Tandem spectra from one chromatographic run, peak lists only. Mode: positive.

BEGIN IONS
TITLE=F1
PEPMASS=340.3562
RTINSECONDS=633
97.1127 4
100.0278 4
100.0773 4
102.0898 9
107.0885 5
119.0726 5
134.0957 15
136.1026 4
163.0598 4
163.1462 5
181.0772 4
197.0734 5
243.1687 4
266.1764 5
266.1985 7
267.1953 5
294.1686 5
294.1966 5
295.1779 4
338.2838 67
340.3589 100
END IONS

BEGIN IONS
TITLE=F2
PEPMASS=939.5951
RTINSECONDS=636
219.1787 2
268.1292 1
365.0717 1
415.1809 2
416.1768 5
417.1878 2
471.2381 2
472.2384 4
473.2378 1
474.2608 1
491.3403 1
501.2592 1
527.3000 5
528.3046 4
564.2313 1
565.2407 1
581.2340 2
582.2509 2
619.2894 1
621.2855 1
637.2772 1
637.3100 1
638.3082 1
675.3539 2
676.3350 1
694.3764 1
732.4362 1
939.5953 100
END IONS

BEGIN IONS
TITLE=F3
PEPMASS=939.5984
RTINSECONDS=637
97.1041 1
209.1050 1
213.1291 2
415.1779 1
416.1770 3
471.2325 3
472.2493 1
473.2328 2
527.2995 4
528.3041 7
529.2981 2
582.2407 3
619.2784 2
638.3046 2
662.3994 1
676.3624 2
694.3719 2
939.5948 100
END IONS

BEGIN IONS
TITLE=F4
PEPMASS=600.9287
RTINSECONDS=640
99.0815 9
115.0750 6
117.0893 8
132.0996 8
157.1226 100
158.1293 8
175.1293 12
177.1141 6
195.1379 6
206.1380 12
215.1639 45
233.1772 8
255.1650 9
269.1866 6
273.1670 9
273.2047 19
291.2178 5
353.2227 7
371.2414 11
429.2860 19
430.2846 6
473.3206 7
487.3222 14
527.3540 6
544.3514 6
545.3641 6
558.0115 7
563.3818 7
END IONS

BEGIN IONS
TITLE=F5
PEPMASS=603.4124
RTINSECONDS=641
99.0802 1
157.1255 10
158.1296 1
177.1209 2
206.1384 2
215.1663 3
216.1606 1
233.1873 1
353.2431 1
371.2379 2
389.2637 1
429.2805 2
447.3027 1
469.3054 1
485.3336 1
487.3430 1
502.3560 1
545.3625 1
601.4564 1
601.5285 3
603.4080 100
END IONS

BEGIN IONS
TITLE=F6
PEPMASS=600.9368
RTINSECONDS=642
99.0798 18
115.0743 17
157.1224 100
158.1252 11
175.1343 7
177.1200 15
206.1393 9
215.1651 26
216.1753 6
233.1764 11
255.1570 8
273.2096 10
295.1897 14
313.1986 9
353.2308 9
354.2283 6
371.2486 15
372.2439 9
411.2711 9
429.2818 19
430.2926 7
487.3337 9
545.3812 8
563.3765 6
582.3820 7
END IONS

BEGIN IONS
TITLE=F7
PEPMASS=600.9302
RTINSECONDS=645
100.0849 5
115.0754 17
117.0916 8
157.1223 100
158.1243 11
175.1323 12
177.1189 15
186.1240 6
206.1412 17
215.1630 29
233.1741 11
234.1797 6
235.1572 11
273.2070 8
292.2190 5
295.1897 10
331.2449 5
353.2310 10
371.2409 18
411.2721 11
429.2840 20
430.2867 8
469.3131 6
487.3221 10
585.4003 6
END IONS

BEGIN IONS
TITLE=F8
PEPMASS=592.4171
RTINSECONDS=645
115.0744 20
157.1209 100
169.0859 12
195.0648 12
213.0753 78
214.0761 10
233.1765 30
269.1342 14
273.2125 11
282.2808 11
295.1867 17
309.3204 12
310.3084 62
322.2162 11
327.3387 29
354.2357 11
371.2449 22
372.2482 14
411.2805 13
421.2543 12
429.2764 14
479.2679 14
481.2715 19
482.2927 12
533.3803 23
534.3818 18
589.4859 11
590.4464 13
END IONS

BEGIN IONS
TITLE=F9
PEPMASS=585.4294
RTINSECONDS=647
149.0947 6
186.0929 8
193.0497 8
210.0492 6
211.0551 6
213.0824 13
219.1729 32
220.1789 13
227.1138 6
227.9845 8
229.0619 10
231.1183 6
249.1264 15
250.1254 12
282.2781 8
293.1835 9
299.1900 7
305.1883 47
306.1952 8
338.1280 8
393.9711 6
397.2211 9
455.3050 6
456.2933 8
475.9953 7
511.3557 8
558.0167 17
585.4302 100
END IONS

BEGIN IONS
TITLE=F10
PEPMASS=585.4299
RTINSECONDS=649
131.0125 9
163.1135 8
165.0564 13
169.0869 10
193.0521 8
208.0582 12
208.1460 8
211.0594 21
212.0869 8
213.0782 15
219.1808 24
229.0964 9
243.7487 8
249.1292 18
282.2734 13
284.1066 10
293.1208 10
305.1909 37
309.3319 9
311.1854 8
428.1324 8
558.0181 34
559.0113 11
560.0175 10
583.4102 9
585.4310 100
END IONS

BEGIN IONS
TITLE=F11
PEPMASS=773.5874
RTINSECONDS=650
132.1061 4
219.1762 89
220.1781 7
229.0420 5
290.1351 5
293.1064 5
313.0256 5
335.1646 4
394.1775 5
427.2032 5
716.5278 5
733.9764 4
773.5862 100
END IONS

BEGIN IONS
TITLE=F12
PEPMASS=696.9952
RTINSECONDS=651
115.0775 39
117.0900 81
157.1266 26
175.1341 100
215.1425 34
233.1762 46
255.1526 13
292.2234 14
313.1963 56
331.2043 27
367.2714 21
371.2462 16
389.2476 75
390.2520 29
447.2927 66
487.3173 13
503.3269 13
505.3332 48
506.3419 19
563.3762 45
564.3871 13
621.4158 34
622.4226 19
679.4667 31
680.4930 15
693.4783 17
694.4557 28
695.4850 22
END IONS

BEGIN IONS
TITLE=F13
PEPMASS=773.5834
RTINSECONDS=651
163.1154 6
179.1492 6
207.1270 5
219.1726 55
220.1800 16
225.0453 12
249.1581 5
287.0243 6
291.1585 6
343.1987 5
389.1981 5
462.3868 5
523.2222 5
773.5873 100
END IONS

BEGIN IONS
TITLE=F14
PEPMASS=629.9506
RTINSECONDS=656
102.0910 7
115.0755 22
117.0913 13
125.0971 8
157.1221 100
158.1298 15
160.1431 6
175.1332 10
183.1567 7
215.1648 38
216.1706 14
223.0631 10
233.1761 23
237.1121 6
273.2040 18
283.1294 6
295.1830 7
299.0608 13
353.2282 17
371.0982 14
371.2405 18
411.2691 10
429.2836 18
447.2947 8
488.3297 11
545.3582 13
564.3866 6
621.4169 8
END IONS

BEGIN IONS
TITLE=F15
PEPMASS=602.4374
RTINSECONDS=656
115.0746 3
139.0697 3
193.0850 3
199.1521 3
204.1218 3
239.1644 3
265.1395 3
277.1361 3
283.2635 3
290.1922 3
292.1395 3
326.2068 3
329.0916 3
336.2253 3
343.1259 3
363.3253 3
378.1541 4
378.1939 6
387.2495 3
389.2466 3
488.2973 6
490.3138 20
491.3122 10
505.3382 3
574.3746 3
600.4233 8
600.5143 4
602.4399 100
END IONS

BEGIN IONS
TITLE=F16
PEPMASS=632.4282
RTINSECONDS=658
115.0753 2
117.0953 2
157.1212 12
158.1260 2
166.0885 1
177.1200 2
206.1391 2
215.1630 9
255.1570 2
295.1898 2
353.2256 2
354.2345 1
371.2368 3
389.2424 1
411.2658 1
429.2789 4
430.2882 2
469.3175 1
487.3297 2
488.3237 1
545.3561 1
563.3716 1
611.4158 1
611.9072 1
621.4104 1
630.4494 1
632.4287 100
END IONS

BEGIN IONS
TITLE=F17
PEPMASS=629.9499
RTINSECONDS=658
99.0798 10
115.0743 20
117.0898 10
157.1215 100
175.1331 6
177.1180 12
206.1383 6
215.1637 36
216.1634 5
233.1742 8
235.1598 7
251.1832 9
273.2064 9
291.2132 5
353.2294 15
355.0741 10
371.1030 6
371.2415 24
372.2443 6
387.2275 6
411.2732 8
429.2799 25
469.3108 6
487.3131 6
527.3610 12
545.3638 15
563.3740 6
621.4286 6
END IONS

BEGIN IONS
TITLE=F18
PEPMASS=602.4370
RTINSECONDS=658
123.1169 8
139.0702 4
158.1317 4
165.0575 4
180.1093 4
219.0712 4
220.2105 3
314.1600 3
319.2350 4
376.1704 4
378.1890 9
487.1242 4
490.3136 24
491.3007 4
547.3705 4
561.3766 4
600.4385 8
602.4410 100
END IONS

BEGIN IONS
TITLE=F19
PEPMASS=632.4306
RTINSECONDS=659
99.0804 1
101.0939 1
115.0749 1
132.1001 1
157.1214 11
158.1257 1
177.1176 1
206.1361 1
215.1638 2
233.1767 1
235.1602 1
273.2052 1
295.1887 1
313.1950 1
353.2295 1
371.2417 3
411.2695 1
429.2778 2
430.2888 1
469.3106 1
487.3229 1
545.3676 1
585.3936 1
621.4362 1
630.4532 1
632.4292 100
END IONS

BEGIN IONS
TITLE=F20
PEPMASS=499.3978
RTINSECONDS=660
120.0831 6
146.0690 4
167.1114 4
186.1174 6
194.0118 4
230.1517 4
241.1239 7
280.1232 4
297.1265 4
298.1455 4
307.2674 4
352.2009 4
401.3661 4
416.1758 4
496.1893 4
499.3949 100
END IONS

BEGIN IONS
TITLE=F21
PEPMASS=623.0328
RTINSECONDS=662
269.9343 6
287.9505 9
289.9454 8
290.9288 5
291.9369 8
309.9507 5
329.9624 4
331.9574 12
332.9469 4
333.9518 5
351.9591 11
353.9547 6
373.9688 6
393.9693 26
395.9734 8
413.9764 16
415.9749 15
455.9871 21
457.9735 5
475.9915 22
476.9911 6
477.9893 40
520.0021 4
540.0063 100
541.0013 12
558.0181 37
623.0313 92
END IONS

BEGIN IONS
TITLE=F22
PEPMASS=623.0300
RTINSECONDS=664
269.9373 4
287.9496 6
289.9414 8
290.9272 5
291.9405 4
311.9456 5
331.9535 11
333.9523 6
351.9610 11
352.9419 4
373.9666 5
393.9700 22
395.9672 9
413.9785 12
415.9714 16
416.9530 4
455.9898 23
457.9812 6
475.9940 25
477.9900 42
478.9859 6
540.0053 92
541.0132 12
558.0152 33
559.0178 4
623.0329 100
END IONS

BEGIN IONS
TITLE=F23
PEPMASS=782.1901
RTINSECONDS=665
168.0536 10
223.0643 24
224.0607 13
225.0648 15
226.0394 9
285.0063 19
299.0637 25
300.0612 23
301.0595 20
303.0168 10
304.0242 14
355.0679 34
356.0681 31
357.0685 54
358.0646 14
359.0273 26
360.0268 12
361.0255 34
363.0317 16
372.1047 14
373.1001 17
374.1004 19
376.1075 9
417.0320 9
431.0894 13
434.0917 9
780.5411 9
782.1882 100
END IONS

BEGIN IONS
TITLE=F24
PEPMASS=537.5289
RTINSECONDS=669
254.2478 4
281.2961 16
282.2785 100
283.2813 33
299.2993 18
497.2722 12
535.3846 5
END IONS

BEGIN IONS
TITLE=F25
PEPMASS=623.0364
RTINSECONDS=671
206.9729 5
247.9404 5
267.9335 8
288.9850 5
289.9419 8
290.9312 5
291.9306 9
329.9848 5
331.9406 8
333.9388 6
349.9642 7
351.9537 10
352.9406 9
353.9489 7
393.9712 25
395.9690 5
413.9749 15
415.9608 10
455.1878 9
455.9835 18
457.9641 7
475.9908 22
477.9781 35
478.9956 9
539.9974 100
541.0004 13
558.0031 27
559.0040 7
END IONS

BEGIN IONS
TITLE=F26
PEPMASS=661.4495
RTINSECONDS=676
99.0796 2
115.0715 2
116.0757 3
157.1233 14
158.1279 3
175.1303 2
197.1170 3
206.1411 5
215.1656 6
233.1766 3
273.2057 3
295.1857 3
313.2700 2
371.2383 5
372.2440 3
411.2782 3
420.1558 2
429.2795 5
469.3052 2
471.2623 2
487.3397 2
488.3273 2
585.3918 2
602.3946 2
659.4307 3
659.5143 4
659.5911 2
661.4510 100
END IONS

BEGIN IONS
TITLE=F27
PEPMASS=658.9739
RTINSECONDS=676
115.0761 6
132.1074 6
157.1218 100
158.1277 8
206.1366 6
215.1652 45
217.1346 6
233.1696 11
234.1740 10
235.1606 12
255.1530 9
273.2076 18
282.2847 6
291.2163 6
295.1827 8
296.2044 6
331.2469 7
371.2376 13
411.2701 7
429.2872 11
430.2788 6
487.3214 15
489.2421 11
489.3408 6
495.2843 6
563.3723 6
656.2893 5
657.2659 6
END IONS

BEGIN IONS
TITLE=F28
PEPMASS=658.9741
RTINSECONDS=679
115.0733 6
117.0903 7
157.1220 100
158.1275 11
175.1301 9
176.1397 5
177.1192 9
206.1387 24
215.1628 21
216.1696 5
233.1740 11
235.1613 8
255.1497 5
264.1863 6
273.2061 10
296.1859 5
314.1999 5
331.2456 6
353.2258 6
371.2402 20
372.2444 5
411.2708 7
429.2805 27
487.3209 10
505.3294 5
545.3687 5
585.3936 5
657.4325 5
END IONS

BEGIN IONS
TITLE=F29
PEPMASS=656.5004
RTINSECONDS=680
99.0784 7
115.0770 15
132.1022 14
157.1221 100
158.1272 11
175.1358 24
177.1168 15
206.1380 11
215.1636 28
233.1807 11
235.1630 8
255.1573 7
273.2026 10
291.2173 10
295.1895 17
299.3071 8
331.2436 7
353.2276 7
371.2446 11
389.2531 13
392.2397 6
411.2720 15
429.2771 14
430.2971 12
469.3200 8
545.3754 7
587.5466 7
643.4175 7
END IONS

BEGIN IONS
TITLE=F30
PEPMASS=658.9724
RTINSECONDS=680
99.0837 6
115.0762 18
117.0928 5
157.1225 100
158.1263 15
159.1382 9
175.1322 11
215.1666 22
233.1707 10
255.1565 13
273.2039 15
291.2130 7
313.1944 6
353.2249 8
371.2390 11
411.2716 10
429.2795 23
430.2795 8
447.2874 5
487.3214 13
545.3676 7
603.4052 10
621.4172 9
657.4219 6
END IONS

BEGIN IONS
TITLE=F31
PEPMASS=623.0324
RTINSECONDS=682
168.0037 5
204.9762 5
208.9675 4
247.9301 8
269.9331 5
287.9537 5
289.9467 8
310.9988 5
311.9482 4
329.9525 4
331.9559 14
351.9552 7
352.9561 4
373.9668 5
393.9682 31
395.9643 6
413.9733 13
415.9737 19
455.9883 19
457.9825 8
475.9908 25
477.9904 41
520.0052 4
540.0058 100
541.0126 14
558.0161 31
559.0164 5
623.0321 86
END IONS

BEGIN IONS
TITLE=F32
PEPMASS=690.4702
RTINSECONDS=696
115.0755 7
135.9681 4
157.1211 37
177.1199 10
181.0862 4
197.1274 4
206.1404 8
215.1621 11
234.1792 5
252.0782 4
295.1889 5
351.1803 4
371.2389 8
423.0431 4
429.2899 5
452.3641 4
469.3177 4
487.3373 6
505.3213 4
513.2278 4
523.4695 4
546.3609 5
679.4600 6
687.4420 7
688.4863 8
690.4701 100
END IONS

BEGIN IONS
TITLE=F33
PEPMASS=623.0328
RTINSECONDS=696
204.9708 5
247.9382 5
269.9367 7
274.9311 10
289.9363 6
291.9344 6
331.9532 14
351.9622 12
353.9580 8
354.9498 5
373.9618 7
393.9674 13
413.9786 14
414.9762 7
415.9737 19
416.9587 6
455.9822 24
457.9840 12
475.9958 15
477.9931 27
478.9914 8
540.0044 96
541.0114 11
558.0181 38
559.0234 5
621.3221 6
621.3951 5
623.0319 100
END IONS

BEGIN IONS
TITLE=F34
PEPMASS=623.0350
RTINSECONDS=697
267.9438 6
269.9337 16
274.9263 8
287.9511 7
288.9430 5
289.9413 6
290.9300 6
291.9366 7
292.9228 5
329.9570 6
331.9556 15
349.9643 9
351.9789 8
393.9706 9
394.9845 5
413.9765 17
415.9713 14
433.9741 5
455.9936 19
456.9935 5
475.9923 21
477.9886 33
478.9885 6
540.0035 100
541.0117 17
558.0150 36
559.0181 5
623.0325 89
END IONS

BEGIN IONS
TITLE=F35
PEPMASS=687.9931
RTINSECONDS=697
99.0830 13
117.0883 12
118.1019 11
157.1249 100
157.1494 11
158.1268 28
191.0770 13
197.1048 15
206.1384 51
215.1636 44
231.1579 9
273.2097 26
295.1495 16
295.1774 10
331.2515 15
366.1201 10
371.2401 25
373.2714 11
429.2823 33
430.2814 10
527.3558 14
585.3998 11
660.4134 10
660.4711 10
679.4656 10
685.2398 11
685.4388 41
686.4276 31
END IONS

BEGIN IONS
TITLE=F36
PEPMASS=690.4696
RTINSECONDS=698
115.0752 4
127.0744 1
157.1214 17
158.1241 4
159.1289 2
177.1190 2
206.1391 2
215.1628 8
223.0645 1
235.1592 2
255.1545 2
264.1828 2
273.2117 3
322.2194 2
371.2423 3
372.2336 1
429.2818 2
469.3110 2
487.3191 2
505.3315 2
527.3589 1
606.9936 1
686.4418 1
687.2506 2
687.4391 2
687.4989 2
688.5424 1
690.4715 100
END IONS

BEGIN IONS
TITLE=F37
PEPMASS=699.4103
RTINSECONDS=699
173.1015 5
209.1964 5
249.0679 5
282.2920 5
359.0308 5
448.1412 5
595.2128 5
699.4141 100
END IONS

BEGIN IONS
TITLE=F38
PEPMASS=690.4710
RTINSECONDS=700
115.0767 3
116.0810 1
157.1220 10
158.1256 4
160.1416 1
177.1162 3
206.1371 2
215.1647 6
216.1704 2
233.1755 1
235.1599 1
273.2007 2
295.1891 3
353.2330 2
371.2412 4
429.2851 5
469.3112 2
487.3123 1
505.3393 1
527.3621 1
545.3654 1
585.3976 1
643.4341 1
687.4760 2
688.2585 1
688.4818 1
690.4709 100
END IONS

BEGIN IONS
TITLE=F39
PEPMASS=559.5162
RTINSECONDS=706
117.9609 8
182.0459 5
208.1044 5
256.1586 5
282.1761 4
286.0580 6
299.1167 7
312.0978 5
314.1293 4
328.0638 5
354.9923 5
371.0191 4
403.2767 5
407.1810 6
557.4379 76
559.5154 100
END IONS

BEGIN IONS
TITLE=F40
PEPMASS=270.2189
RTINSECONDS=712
98.0641 8
100.0662 5
105.0752 5
108.0475 5
112.0774 10
123.0889 4
140.1065 24
152.1026 4
167.0751 7
167.1195 20
168.1027 41
169.1051 15
179.1207 6
180.1398 5
207.1500 20
210.1170 5
224.1263 21
225.1594 100
226.1444 70
270.2150 27
END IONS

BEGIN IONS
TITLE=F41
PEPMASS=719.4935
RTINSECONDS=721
157.1229 31
215.1687 8
233.1765 6
251.1246 4
291.2155 5
293.6996 6
313.1078 4
331.2516 5
337.2015 4
340.1485 6
376.1081 5
403.2885 4
429.2827 8
460.4141 4
469.3191 6
487.3193 8
497.2885 4
674.9893 4
715.5446 5
717.4216 6
717.4879 5
719.4966 100
END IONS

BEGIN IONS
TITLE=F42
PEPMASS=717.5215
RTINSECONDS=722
99.0801 6
117.0883 8
157.1217 100
158.1312 14
206.1415 12
215.1678 30
216.1661 13
264.1805 13
273.2102 9
292.2013 6
296.1818 6
311.2119 6
364.1468 6
371.2339 12
372.0595 7
429.2809 20
497.2795 6
522.3352 6
715.6414 6
END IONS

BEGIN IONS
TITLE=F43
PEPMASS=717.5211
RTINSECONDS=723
99.0800 13
144.0919 10
157.1234 100
159.1428 10
175.1360 12
177.1173 16
183.1606 11
215.1660 52
216.1680 17
233.1751 23
238.1521 13
250.0601 10
255.1497 10
273.2039 19
293.1945 12
353.2334 20
371.2369 27
389.2601 13
411.2738 19
429.2903 23
448.3085 12
487.3404 11
553.0970 10
585.3965 11
676.9843 14
715.2868 16
715.5644 10
717.5208 13
END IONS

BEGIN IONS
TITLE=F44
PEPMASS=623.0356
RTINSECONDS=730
168.0017 15
211.0940 12
216.0633 10
243.9451 11
248.9802 17
272.0832 10
317.1027 11
353.9542 11
376.9430 11
391.9723 14
393.9805 36
413.9730 21
415.9681 19
433.2875 10
455.9938 21
476.0021 49
477.9928 52
495.2762 13
540.0071 100
541.0114 28
558.0182 35
580.5220 10
621.4267 16
623.0303 100
END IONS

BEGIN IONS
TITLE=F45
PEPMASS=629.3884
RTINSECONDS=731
134.0639 6
377.2004 6
627.1906 8
627.2969 6
627.3605 8
629.3798 100
END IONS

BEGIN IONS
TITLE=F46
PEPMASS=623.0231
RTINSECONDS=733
188.9794 13
229.9173 13
231.0614 14
257.1000 12
287.9423 12
290.9336 13
307.1658 13
343.1774 13
349.9651 17
351.9807 19
373.9511 20
393.8793 13
394.0094 19
413.9831 30
415.9837 15
455.9808 27
457.9872 14
476.0045 18
476.9759 12
477.9771 35
478.0266 20
495.3063 19
496.2724 15
539.9420 23
540.0151 100
541.0379 20
558.0263 48
621.3812 18
END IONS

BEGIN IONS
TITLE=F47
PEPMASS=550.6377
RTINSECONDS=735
120.0788 64
131.0055 69
171.0694 72
174.0644 67
176.0641 97
189.0117 80
224.9405 64
419.0847 64
489.3308 68
547.4319 100
548.4368 69
548.6075 78
548.9523 68
END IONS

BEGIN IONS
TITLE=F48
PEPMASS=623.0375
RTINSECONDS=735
100.0337 12
204.9763 18
248.9811 15
251.1367 13
289.9382 17
290.9282 15
309.9515 15
331.9540 12
351.9463 13
353.9474 14
354.9328 15
393.9716 72
395.9676 21
413.9776 21
416.9604 12
455.9833 27
477.9789 31
478.9805 19
495.2542 12
540.0103 100
541.0091 17
551.3400 15
557.4683 11
557.9568 11
558.0056 32
620.2374 11
621.3361 12
623.0330 74
END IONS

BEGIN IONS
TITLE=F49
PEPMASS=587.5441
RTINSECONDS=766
152.0309 9
169.0788 5
289.0240 5
418.2375 7
451.2701 6
474.3009 18
540.1741 5
585.4792 7
587.5469 100
END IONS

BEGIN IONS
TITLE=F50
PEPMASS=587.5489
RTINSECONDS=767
186.0486 6
251.0386 4
331.0939 5
365.0174 4
450.9872 4
474.3154 14
475.3363 6
485.2384 4
585.4378 8
587.5440 100
END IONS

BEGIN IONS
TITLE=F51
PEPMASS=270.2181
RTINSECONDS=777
98.0580 9
112.0749 7
122.0958 10
125.0902 4
126.0926 5
137.1057 4
140.1051 12
148.0859 6
150.0928 5
160.0504 4
167.1141 22
168.1024 41
169.0808 11
169.1068 10
186.0077 4
189.1115 6
207.1483 32
212.0933 6
224.1256 17
225.1581 100
226.1402 67
230.1471 6
270.2200 20
END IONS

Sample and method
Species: Staphylococcus aureus
Instrument: maXis
Sample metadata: extract: methanol-water (4:1); material: culture XAD16 extract; strain: JE2; setting: anaerobic; medium: BHI with XAD16; treatment: monoculture; method: C18 reversed phase, maXis Q-TOF, ESI positive
Study: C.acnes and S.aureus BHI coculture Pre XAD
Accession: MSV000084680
